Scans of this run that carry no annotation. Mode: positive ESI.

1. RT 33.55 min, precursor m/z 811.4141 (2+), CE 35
736.690;100
680.080;46
737.464;28
1165.609;16
788.233;15
680.885;13
1164.605;12
723.063;10
666.703;10
1065.532;9
794.055;8
665.869;7
1066.584;7
1222.598;7
722.370;6
788.944;6
801.767;5
727.703;4
1221.594;4
994.483;4
793.183;4
1166.614;4
728.546;4
456.138;3
308.297;2
1223.550;2
439.211;2
681.499;2

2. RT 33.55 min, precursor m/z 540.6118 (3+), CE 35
497.342;100
477.279;64
735.307;58
487.400;45
310.394;44
355.280;35
383.296;35
498.069;33
513.617;32
662.226;30
611.422;28
522.527;28
250.165;26
811.763;24
373.344;23
377.726;22
417.372;22
494.312;22
223.199;21
523.585;20
481.960;19
550.225;16
370.775;15
294.202;15
335.238;14
670.674;14
512.675;13
399.325;12

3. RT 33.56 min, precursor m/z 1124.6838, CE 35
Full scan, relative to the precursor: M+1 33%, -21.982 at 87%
1065.664;100
1066.641;99
1105.679;24
1106.656;22
995.637;7
994.506;7
1038.664;4
1096.617;3
1037.658;3
1095.610;3
863.515;2
898.614;2
948.575;2
864.508;2
1061.701;2
1067.654;1
949.622;1
1062.845;1
899.749;1

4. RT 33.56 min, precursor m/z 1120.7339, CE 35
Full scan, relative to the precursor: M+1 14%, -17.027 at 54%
1093.580;100
1007.764;50
1046.604;48
958.372;43
989.825;42
836.677;39
1102.313;37
632.267;36
907.716;36
879.721;34
835.417;33
1103.744;30
1062.351;28
663.482;27
957.543;25
1077.752;24
781.761;23
964.809;23
865.832;22
922.807;21
994.615;20
796.462;19
667.657;19
763.309;17
776.600;16
369.051;15
995.239;15
987.633;14

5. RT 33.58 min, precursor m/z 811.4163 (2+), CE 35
737.038;100
736.319;90
680.517;54
679.795;43
1164.560;23
722.652;20
666.116;20
787.924;19
788.685;19
1165.655;18
1065.482;13
1222.641;11
1221.644;11
801.889;11
793.148;10
1066.479;7
794.137;7
1166.661;7
994.478;6
727.669;6
667.030;5
308.217;5
723.457;4
728.529;4
737.986;4
439.091;3
1067.479;3
456.289;3

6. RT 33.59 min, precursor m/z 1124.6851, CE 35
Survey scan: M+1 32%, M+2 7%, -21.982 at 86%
1066.670;100
1065.670;94
1106.690;24
1105.671;22
995.579;7
994.577;6
1096.736;4
1038.662;4
1037.713;3
863.611;3
1095.664;3
899.464;2
864.688;2
898.579;2
1062.752;1
949.674;1
1061.610;1
1067.699;1
881.608;1
948.519;1

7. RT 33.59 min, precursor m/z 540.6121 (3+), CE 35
737.039;100
523.127;25
510.004;14
498.438;12
491.263;11
588.321;10
736.285;9
379.256;8
441.218;8
509.366;8
216.904;7
497.428;7
728.452;7
407.953;6
302.905;6
174.996;6
522.220;6
679.929;6
440.209;6
626.133;6
449.245;4
504.932;4
737.943;4
350.902;3
865.504;3
524.248;2
341.652;2
200.302;1

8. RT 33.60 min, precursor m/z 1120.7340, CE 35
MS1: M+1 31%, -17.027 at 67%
958.390;100
990.134;76
1093.628;49
1007.521;32
1010.657;32
981.936;17
608.678;17
796.572;15
863.405;12
680.460;11
1066.373;11
908.901;11
1015.881;11
964.422;10
921.685;9
982.753;8
922.754;8
1062.672;8
938.304;8
665.768;7
1102.417;7
948.737;7
758.340;7
994.582;7
784.513;6
940.627;6
563.521;6
623.357;5

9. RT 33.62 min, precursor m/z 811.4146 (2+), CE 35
736.655;100
680.109;51
788.111;17
737.542;16
1164.551;15
666.147;13
1165.581;12
722.747;12
680.982;9
793.604;8
1065.517;6
1221.646;6
1066.603;6
801.687;5
728.262;5
789.030;5
1222.611;4
994.452;4
1166.592;3
727.347;2
995.482;2
308.247;2
555.383;2
456.226;2
671.613;2
666.917;2
538.430;2
723.548;2

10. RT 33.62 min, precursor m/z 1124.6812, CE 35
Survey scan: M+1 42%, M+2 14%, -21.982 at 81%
1065.658;100
1066.646;90
1106.673;24
1105.636;23
995.664;7
994.647;7
1095.635;4
1038.664;3
1037.675;3
1096.740;3
864.607;2
863.615;2
1067.542;2
898.548;2
1061.724;1
948.605;1
899.675;1
949.635;1
1062.717;1

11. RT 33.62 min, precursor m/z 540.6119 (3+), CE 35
404.785;100
392.146;72
582.486;57
327.234;43
523.228;41
522.431;35
185.094;33
736.399;27
277.269;27
525.673;23
812.147;23
309.337;22
680.505;17
293.425;13
515.199;13
479.881;13
430.599;12
397.674;10
289.127;10
367.329;9
210.295;8

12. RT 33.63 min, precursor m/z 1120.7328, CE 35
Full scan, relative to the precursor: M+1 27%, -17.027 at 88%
958.404;100
1093.830;52
796.205;39
957.745;36
795.439;34
1084.481;32
964.416;31
879.028;30
1007.894;26
794.554;20
922.308;16
779.424;14
877.834;12
670.327;12
613.139;12
521.513;11
750.406;11
654.231;9
591.636;9
973.891;9
738.553;9
835.755;8
673.339;8
836.612;8
1076.182;7
904.544;7
1035.132;7
1010.568;7

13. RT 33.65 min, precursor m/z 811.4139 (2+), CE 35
736.564;100
680.077;47
737.468;23
1164.583;15
666.094;13
1165.608;11
788.568;11
787.899;10
722.963;8
1065.451;8
793.570;8
681.008;7
1221.583;6
801.833;6
1066.496;5
722.351;5
994.472;4
727.689;4
1222.607;4
1166.673;3
792.855;3
456.254;3
995.569;3
308.277;3
439.189;2
666.968;2
723.670;2
794.455;2

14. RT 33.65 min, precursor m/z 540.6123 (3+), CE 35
671.594;100
736.838;85
524.001;70
525.152;41
227.012;37
485.347;32
526.575;31
480.186;27
443.274;27
522.343;26
412.263;23
433.064;16
478.307;16
497.792;13
372.250;13
523.189;12
311.299;12
500.185;11
397.962;10
626.145;10
270.254;9
490.710;9
212.210;6
378.206;6
310.156;4

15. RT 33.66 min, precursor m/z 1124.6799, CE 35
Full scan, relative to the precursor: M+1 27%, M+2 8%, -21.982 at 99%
1066.661;100
1065.668;97
1106.667;25
1105.670;21
995.656;7
994.588;7
1038.703;4
1096.610;4
1037.660;3
1095.588;3
863.530;3
1067.601;2
898.533;2
864.610;2
1062.819;2
899.563;1

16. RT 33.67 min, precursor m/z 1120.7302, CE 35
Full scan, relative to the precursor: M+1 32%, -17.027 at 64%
958.414;100
957.656;58
796.424;56
1007.638;38
1010.606;36
990.059;32
889.905;31
1093.664;29
1077.800;21
777.813;20
879.285;20
926.679;20
795.531;16
1084.430;14
455.049;14
1104.178;13
1066.588;13
938.611;13
674.367;12
1035.508;12
820.407;11
893.389;11
670.061;11
970.065;11
863.458;10
633.967;10
706.394;9
410.424;9

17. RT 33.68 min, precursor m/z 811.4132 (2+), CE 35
736.711;100
680.186;53
737.491;31
788.249;20
1165.676;16
666.174;12
1164.628;12
723.130;10
681.029;9
722.524;8
788.967;7
802.002;7
1222.683;7
793.281;6
794.020;6
1066.619;6
1166.606;6
1065.549;6
1221.639;4
995.446;4
666.970;3
308.216;3
727.785;3
994.429;3
1223.619;3
728.637;3
1359.794;2
657.594;2

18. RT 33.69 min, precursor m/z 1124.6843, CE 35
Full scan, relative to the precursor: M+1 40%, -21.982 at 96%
1065.681;100
1066.674;100
1106.662;25
1105.681;22
994.579;7
995.608;7
1038.668;4
1095.625;3
1037.630;3
1096.615;3
898.560;3
863.597;2
864.563;2
899.570;2
1061.697;1
1062.760;1
949.640;1
881.736;1

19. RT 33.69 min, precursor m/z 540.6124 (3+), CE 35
736.478;100
522.226;57
521.486;39
310.869;35
512.491;34
582.865;31
496.228;30
468.825;29
623.275;21
431.410;16
268.143;15
309.896;13
224.311;13
376.019;12
466.333;11
181.269;9
481.303;8
523.096;8
513.160;6
251.217;5

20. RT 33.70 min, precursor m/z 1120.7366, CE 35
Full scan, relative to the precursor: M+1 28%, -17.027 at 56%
958.248;100
1093.736;65
990.224;57
1007.688;37
796.272;36
794.517;34
922.318;30
765.215;26
811.108;21
957.579;21
764.302;17
795.408;17
994.769;12
938.744;12
889.674;12
620.517;11
1084.236;11
863.850;11
879.547;10
1010.513;9
956.199;9
556.422;9
948.495;9
939.776;8
651.250;8
966.568;7
1102.864;7
545.615;7

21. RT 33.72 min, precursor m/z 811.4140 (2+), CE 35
736.645;100
680.137;50
737.538;16
1164.563;14
722.629;12
1165.656;10
681.042;9
788.599;9
787.910;8
666.559;8
793.226;7
665.802;6
1221.657;5
1065.529;5
794.134;5
802.063;4
1222.611;4
727.442;4
1066.499;4
728.223;3
723.453;3
994.447;2
456.118;2
671.566;2
1166.634;2
995.538;2
538.474;2
801.406;2

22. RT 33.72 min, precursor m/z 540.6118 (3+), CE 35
736.503;100
523.165;77
482.927;47
483.907;32
532.164;28
498.553;19
288.432;19
167.197;17
538.252;14
492.016;10
379.295;9
456.198;7
505.297;6
327.421;5
529.182;5

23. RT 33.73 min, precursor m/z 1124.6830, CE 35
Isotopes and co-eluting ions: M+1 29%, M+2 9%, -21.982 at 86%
1066.644;100
1065.660;78
1106.672;25
1105.716;18
995.594;7
994.552;5
1096.735;4
1038.771;3
1095.614;3
864.508;3
1037.796;2
863.532;2
898.449;2
899.523;2
1062.768;1
949.642;1
1067.642;1
948.654;1
1061.693;1

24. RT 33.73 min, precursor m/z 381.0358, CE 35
312.975;100
311.976;34
340.044;1

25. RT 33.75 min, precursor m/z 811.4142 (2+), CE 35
736.593;100
680.098;49
788.102;20
737.450;18
1164.520;15
666.116;11
1165.550;10
722.485;9
723.151;7
680.904;6
793.104;6
793.948;6
1065.530;6
1222.689;6
801.852;6
1221.576;5
1066.504;5
1166.609;4
728.230;4
994.513;4
788.884;3
308.147;3
995.546;2
538.333;2
456.127;2
779.925;2
1359.708;2
1067.544;2

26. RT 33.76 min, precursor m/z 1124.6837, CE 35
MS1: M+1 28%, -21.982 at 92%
1066.631;100
1065.680;97
1106.629;25
1105.680;23
994.560;7
995.615;6
1038.761;4
1096.669;4
1037.732;3
1095.664;3
898.673;2
864.476;2
863.496;2
1062.753;2
1061.820;2
949.697;1
899.671;1
1067.542;1
948.725;1
881.515;1

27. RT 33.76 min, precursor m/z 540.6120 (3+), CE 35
524.549;100
736.365;40
516.826;38
367.530;32
378.275;31
386.146;30
498.209;20
311.156;15
523.520;13
327.193;13
496.552;12
483.261;12
259.144;11
460.368;11
472.000;9
511.823;8
525.995;8
288.086;7
513.423;7
233.492;5
449.594;4
329.334;3

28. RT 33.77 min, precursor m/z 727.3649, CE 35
628.559;100
534.318;80
708.266;64
385.224;63
695.009;54
545.033;53
596.067;47
612.445;47
713.885;45
629.233;44
585.546;42
615.444;41
516.516;41
709.221;40
433.264;38
610.454;36
565.239;29
614.674;28
689.740;27
349.222;27
681.176;23
487.158;22
488.678;20
340.135;20
593.494;19
563.245;18
501.172;18
485.344;16

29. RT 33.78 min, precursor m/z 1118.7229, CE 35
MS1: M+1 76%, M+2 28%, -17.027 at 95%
956.428;100
794.497;40
1032.804;14
998.893;10
705.573;7
800.312;7
938.636;6
673.193;6
885.335;5
671.612;5
920.426;5
777.479;4
1060.623;3
713.546;3
693.428;3
1020.529;3
776.258;3
866.710;2

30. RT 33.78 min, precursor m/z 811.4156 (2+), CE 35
737.030;100
680.120;72
736.350;68
788.174;28
1164.608;19
666.155;18
722.708;17
793.624;14
1165.557;14
680.926;12
1065.522;8
1222.655;8
1221.664;7
727.781;7
1066.540;6
723.442;6
789.026;6
737.955;5
801.772;5
1166.602;5
995.460;5
456.211;4
667.038;4
994.503;4
794.570;3
792.810;3
1223.692;3
780.359;3

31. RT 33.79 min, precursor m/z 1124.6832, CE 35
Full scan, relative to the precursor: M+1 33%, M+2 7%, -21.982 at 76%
1065.687;100
1066.652;99
1106.642;25
1105.667;24
995.627;8
994.575;7
1095.654;4
1096.564;3
1037.613;3
1038.730;3
863.555;2
864.624;2
1062.829;2
1067.647;1
949.675;1
948.726;1
912.632;1
899.594;1
898.755;1
1061.792;1

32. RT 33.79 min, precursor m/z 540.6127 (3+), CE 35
522.962;100
505.349;39
310.218;38
471.760;35
342.095;31
368.013;31
510.559;24
271.052;24
327.376;19
442.251;18
484.203;18
312.278;17
654.279;17
412.994;16
365.362;16
508.545;16
343.264;14
517.508;14
283.044;14
401.332;13
466.178;13
485.360;12
314.045;8
306.511;7
811.374;7
281.363;4
262.218;4

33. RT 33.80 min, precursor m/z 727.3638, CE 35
629.357;100
709.319;82
708.223;60
609.536;46
628.537;45
681.373;44
672.889;39
333.204;34
532.150;34
671.253;31
610.140;30
425.229;28
308.033;24
670.377;22
413.307;18
269.289;18
485.544;16
685.897;16
502.662;15
663.063;15
564.733;15
627.868;14
220.176;13
338.199;13
673.523;12
480.127;11
524.572;11
487.266;11

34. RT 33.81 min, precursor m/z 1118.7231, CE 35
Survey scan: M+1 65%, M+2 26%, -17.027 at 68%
955.910;100
956.544;70
794.459;67
583.299;27
666.359;27
906.726;23
1082.243;21
813.479;17
877.363;12
895.306;11
671.579;10
502.256;10
682.195;9

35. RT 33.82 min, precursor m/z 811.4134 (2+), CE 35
736.605;100
680.094;46
788.116;17
722.673;16
737.519;15
1164.507;14
666.073;11
681.032;9
1165.594;9
1065.540;8
793.206;7
1221.625;6
788.930;5
801.756;5
1222.560;4
1066.566;4
793.947;4
727.880;4
994.596;4
308.277;3
723.499;2
671.569;2
1136.616;2
1223.598;2
1166.557;2
456.236;2
794.771;2
780.470;1

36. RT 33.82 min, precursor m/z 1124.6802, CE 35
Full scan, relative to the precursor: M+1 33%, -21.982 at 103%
1065.668;100
1066.630;89
1105.686;24
1106.629;22
994.562;7
995.677;6
1096.747;4
1095.675;4
1037.710;4
863.539;3
1038.792;3
898.641;2
864.559;2
948.644;1
1062.827;1
1061.732;1
1067.649;1
899.609;1
881.605;1

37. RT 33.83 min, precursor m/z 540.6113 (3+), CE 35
495.058;100
406.899;74
523.320;69
362.383;69
327.179;68
413.547;66
522.558;60
277.683;55
736.450;50
375.172;45
378.280;43
482.826;43
494.210;42
433.211;40
308.249;38
390.213;36
232.364;35
310.574;32
505.154;27
225.488;25
259.263;24
405.441;23
431.456;20
508.000;19
819.835;17

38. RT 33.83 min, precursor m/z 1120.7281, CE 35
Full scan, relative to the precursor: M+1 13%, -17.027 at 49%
1093.672;100
1062.644;86
1007.505;72
796.590;70
765.339;69
1010.462;69
958.375;59
1101.954;55
879.319;49
1077.965;47
651.642;46
1043.965;43
555.043;42
878.050;32
388.448;31
496.177;31
837.417;30
745.789;29
964.665;27
889.665;27
784.406;26
1107.409;24
989.504;21
741.778;19
819.851;17
766.140;16
863.571;16
1092.656;14

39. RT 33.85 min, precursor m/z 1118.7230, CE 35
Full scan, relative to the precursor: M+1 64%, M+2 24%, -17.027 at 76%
956.547;100
794.409;62
836.468;26
912.807;23
795.537;23
441.470;15
938.518;9
1074.888;5
1085.682;5
704.524;4
882.315;3

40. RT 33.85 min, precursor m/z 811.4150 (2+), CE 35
737.012;100
680.193;60
736.354;36
1165.568;20
788.260;17
722.764;16
681.013;15
666.207;12
1164.573;11
793.725;10
788.991;9
1166.619;9
1066.580;8
737.898;8
1222.535;7
1221.544;6
1065.616;6
723.533;6
727.772;5
801.945;5
667.025;4
728.577;3
995.563;3
1223.720;3
994.534;3
682.525;3
794.466;3
308.338;3

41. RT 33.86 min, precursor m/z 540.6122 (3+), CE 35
511.712;100
514.543;62
522.379;62
736.367;53
447.968;38
507.699;37
378.098;31
485.389;30
305.025;29
473.108;26
512.482;23
311.274;20
509.336;19
327.291;17
384.310;16
291.165;16
479.859;15
523.777;11
266.301;10

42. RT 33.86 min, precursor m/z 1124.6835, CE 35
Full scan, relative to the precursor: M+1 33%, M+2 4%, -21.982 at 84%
1065.681;100
1066.639;89
1105.664;24
1106.654;21
994.552;7
995.667;7
1037.656;3
1095.548;3
863.461;3
1096.625;3
1038.592;3
864.457;2
898.566;2
1062.745;2
1067.528;1
899.673;1
881.509;1
1061.616;1

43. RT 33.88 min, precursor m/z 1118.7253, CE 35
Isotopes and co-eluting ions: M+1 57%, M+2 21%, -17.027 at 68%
956.302;100
1100.840;81
1091.673;28
892.331;16
680.593;14
762.001;9
1034.459;7

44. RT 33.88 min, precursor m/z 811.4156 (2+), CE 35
736.591;100
680.113;47
737.452;21
1164.553;17
722.685;14
1165.588;12
666.061;12
788.585;11
787.921;10
680.964;9
793.210;7
1065.329;5
1222.639;5
801.690;5
1221.566;5
1066.512;5
994.470;3
794.043;3
727.737;3
1166.654;3
723.529;2
666.901;2
728.474;2
456.317;2
780.021;2
995.504;2
308.226;2
538.234;2

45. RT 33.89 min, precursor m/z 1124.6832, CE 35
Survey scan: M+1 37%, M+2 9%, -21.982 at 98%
1066.661;100
1065.681;95
1106.674;29
1105.677;21
995.567;7
994.580;7
1038.649;4
1095.641;4
1037.629;3
1096.675;3
863.660;2
898.581;2
864.628;2
881.412;2
899.558;1
948.677;1
1067.464;1
1062.718;1

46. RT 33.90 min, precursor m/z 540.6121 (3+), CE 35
736.260;100
522.092;27
491.391;17
423.466;14
477.434;11
523.270;10
183.178;10
936.470;8
410.291;6
459.750;5
339.175;4
772.432;4
471.055;3
472.009;3
357.826;3
512.562;2
379.369;2
399.700;2
329.127;2

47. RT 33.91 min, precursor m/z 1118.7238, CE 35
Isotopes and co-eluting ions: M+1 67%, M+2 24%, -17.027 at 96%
956.185;100
1064.765;70
794.434;67
935.521;43
849.173;42
879.326;35
645.278;29
956.798;25
1082.911;25
608.290;24
1051.041;19
902.594;13
682.191;13
818.365;6

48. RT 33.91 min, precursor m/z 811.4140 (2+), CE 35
736.638;100
680.578;34
679.831;22
1164.534;15
788.157;14
1165.545;13
737.497;13
666.135;12
1065.528;7
723.189;7
793.134;6
789.097;6
1221.586;6
793.945;6
1066.648;6
994.407;5
722.345;5
1222.577;4
801.687;4
1166.557;4
727.626;3
666.995;2
308.213;2
995.472;2
1223.601;2
456.241;2
728.326;2
780.106;2

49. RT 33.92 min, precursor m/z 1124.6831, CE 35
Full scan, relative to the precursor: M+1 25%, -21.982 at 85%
1065.671;100
1066.634;99
1106.621;25
1105.666;21
994.609;8
995.702;7
1037.693;4
1096.626;4
1095.696;4
1038.697;4
863.535;3
898.554;2
864.543;2
1062.831;1
949.728;1
948.732;1
899.658;1
1061.798;1

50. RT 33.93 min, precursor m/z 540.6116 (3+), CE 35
523.399;100
493.322;94
412.201;88
340.472;86
494.990;77
327.222;67
255.163;66
226.150;62
801.595;61
241.087;54
458.626;47
519.083;45
310.177;38
499.195;38
454.762;34
409.521;34
188.010;32
496.618;30
525.131;30
417.215;29
378.198;28
381.380;27
522.342;26
249.100;26
476.645;26
430.637;25
736.331;20
289.262;17

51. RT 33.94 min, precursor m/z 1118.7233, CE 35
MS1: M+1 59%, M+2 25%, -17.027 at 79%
794.206;100
956.300;76
556.551;34
1072.214;34
1100.500;20
1008.821;17
597.249;16
842.339;15
779.860;15
654.670;9
794.851;7
746.479;7

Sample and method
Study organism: Brassica oleracea var. capitata
Mass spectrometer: LTQ-FT (Thermo Fisher Scientific)
This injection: tissue: leaf; cultivar: YR Tenkuu; organism: Brassica oleracea var. capitata
Data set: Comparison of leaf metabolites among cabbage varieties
